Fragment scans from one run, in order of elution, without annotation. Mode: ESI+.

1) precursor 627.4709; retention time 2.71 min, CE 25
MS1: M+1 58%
104.107(100)

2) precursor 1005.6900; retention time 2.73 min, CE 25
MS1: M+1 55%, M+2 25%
104.107(45)
184.073(46)
506.359(14)
524.370(100)

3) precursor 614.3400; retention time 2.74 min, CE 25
86.097(3)
104.107(34)
122.060(11)
140.070(13)
158.081(18)
176.091(14)
220.036(9)
294.073(5)
341.304(100)
465.233(4)
487.278(42)
542.323(27)
546.352(34)
560.333(22)

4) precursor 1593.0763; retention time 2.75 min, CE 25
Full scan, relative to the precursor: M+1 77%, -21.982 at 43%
86.097(8)
104.107(78)
487.279(56)
538.386(5)
546.352(100)
1069.716(31)

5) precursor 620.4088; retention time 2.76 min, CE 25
135.080(6)
185.098(100)
576.418(54)
620.408(18)

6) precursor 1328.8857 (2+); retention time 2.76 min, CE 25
86.097(4)
104.107(100)
105.110(5)
538.386(6)
543.344(6)
543.845(4)
805.027(5)
805.527(8)
982.586(4)
1066.708(15)
1067.209(35)
1067.709(15)

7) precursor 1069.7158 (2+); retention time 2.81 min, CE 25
86.097(5)
104.107(60)
487.278(47)
546.352(100)
1069.715(19)

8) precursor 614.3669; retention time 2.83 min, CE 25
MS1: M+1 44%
86.097(4)
104.107(34)
122.060(12)
140.070(14)
158.081(15)
176.091(13)
220.037(10)
294.074(5)
341.304(100)
465.233(3)
487.279(41)
542.323(24)
546.352(34)
560.333(24)

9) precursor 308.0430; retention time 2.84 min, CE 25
170.100(7)
180.044(3)
202.072(4)
204.087(43)
242.981(7)
255.988(5)
267.017(4)
284.019(9)
285.027(100)
308.043(24)

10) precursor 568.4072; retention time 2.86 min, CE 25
86.097(5)
104.107(10)
184.073(100)

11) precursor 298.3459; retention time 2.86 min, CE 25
280.232(1)
298.346(100)

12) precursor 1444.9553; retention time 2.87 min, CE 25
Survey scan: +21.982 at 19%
216.063(3)
310.310(5)
341.304(93)
421.270(11)
464.313(43)
482.323(100)

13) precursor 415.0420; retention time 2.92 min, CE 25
116.053(26)
119.085(100)
128.143(3)
172.115(25)
229.973(12)
286.034(3)
415.042(65)

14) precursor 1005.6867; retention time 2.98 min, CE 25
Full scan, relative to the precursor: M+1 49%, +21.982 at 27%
104.107(42)
184.073(47)
506.360(13)
524.370(100)

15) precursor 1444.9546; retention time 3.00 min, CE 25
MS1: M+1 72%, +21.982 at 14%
310.310(5)
341.304(93)
421.270(10)
464.313(41)
482.323(100)

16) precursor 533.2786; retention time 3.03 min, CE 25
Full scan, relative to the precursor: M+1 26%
444.257(1)
474.268(1)
533.278(100)

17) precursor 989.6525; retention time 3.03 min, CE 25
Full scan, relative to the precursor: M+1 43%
104.107(5)
155.010(6)
184.073(6)
216.064(7)
310.310(3)
336.326(7)
341.304(88)
367.320(100)
421.271(7)
447.286(6)
464.313(20)
482.323(32)
490.327(29)
508.336(42)

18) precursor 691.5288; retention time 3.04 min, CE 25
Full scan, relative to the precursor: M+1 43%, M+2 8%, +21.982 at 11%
172.874(1)
172.893(1)
184.073(1)
379.262(2)
453.299(2)
691.528(100)

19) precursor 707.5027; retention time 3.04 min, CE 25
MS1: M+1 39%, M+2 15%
145.880(1)
176.870(1)
184.073(7)
240.151(1)
301.207(1)
301.242(2)
400.892(1)
498.029(1)
529.108(1)
563.824(1)
663.479(1)
707.503(100)

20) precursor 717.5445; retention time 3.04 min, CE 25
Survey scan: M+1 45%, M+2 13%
379.263(2)
453.299(1)
717.544(100)

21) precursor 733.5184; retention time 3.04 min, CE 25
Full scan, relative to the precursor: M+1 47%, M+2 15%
86.990(1)
184.073(6)
197.219(1)
301.234(2)
330.137(1)
733.518(100)

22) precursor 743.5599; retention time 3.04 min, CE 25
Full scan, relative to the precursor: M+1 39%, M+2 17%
184.073(1)
185.881(1)
185.902(1)
405.278(2)
461.303(1)
479.315(1)
743.560(100)

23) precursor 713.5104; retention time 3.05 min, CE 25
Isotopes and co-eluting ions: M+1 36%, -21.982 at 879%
157.067(1)
184.074(1)
301.212(4)
401.245(1)
413.307(1)
414.312(1)
435.289(3)
439.324(1)
440.325(1)
475.282(1)
530.387(1)
654.377(1)
678.556(2)
713.511(100)

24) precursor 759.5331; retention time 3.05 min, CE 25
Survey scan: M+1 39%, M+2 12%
86.097(6)
184.073(100)
185.077(14)
759.536(79)

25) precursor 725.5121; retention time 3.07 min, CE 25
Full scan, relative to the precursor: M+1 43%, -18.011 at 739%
77.983(5)
184.073(16)
228.137(9)
301.225(6)
372.882(4)
395.235(10)
396.141(5)
627.784(5)
707.502(100)
725.515(8)

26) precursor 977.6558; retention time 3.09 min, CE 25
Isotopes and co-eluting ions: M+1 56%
86.097(3)
104.107(46)
184.073(52)
301.228(5)
341.305(8)
478.328(13)
496.339(100)
524.371(6)

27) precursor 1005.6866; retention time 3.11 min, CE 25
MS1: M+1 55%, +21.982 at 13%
104.107(45)
184.073(48)
506.359(14)
524.370(100)

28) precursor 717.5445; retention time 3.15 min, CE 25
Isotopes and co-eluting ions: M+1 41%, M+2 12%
379.262(2)
405.279(1)
453.300(1)
479.314(1)
717.543(100)

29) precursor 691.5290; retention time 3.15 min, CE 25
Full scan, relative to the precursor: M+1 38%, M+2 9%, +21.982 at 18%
172.874(1)
172.893(1)
184.072(1)
379.263(2)
453.299(2)
691.528(100)

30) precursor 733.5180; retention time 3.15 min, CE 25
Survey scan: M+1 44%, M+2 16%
78.960(1)
184.072(5)
225.922(1)
301.229(2)
345.244(1)
506.365(1)
598.624(1)
733.518(100)

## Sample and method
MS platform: Thermo Q Exactive Plus Orbitrap
Method: positive mode, reversed phase C18
Run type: pooled QC
Sample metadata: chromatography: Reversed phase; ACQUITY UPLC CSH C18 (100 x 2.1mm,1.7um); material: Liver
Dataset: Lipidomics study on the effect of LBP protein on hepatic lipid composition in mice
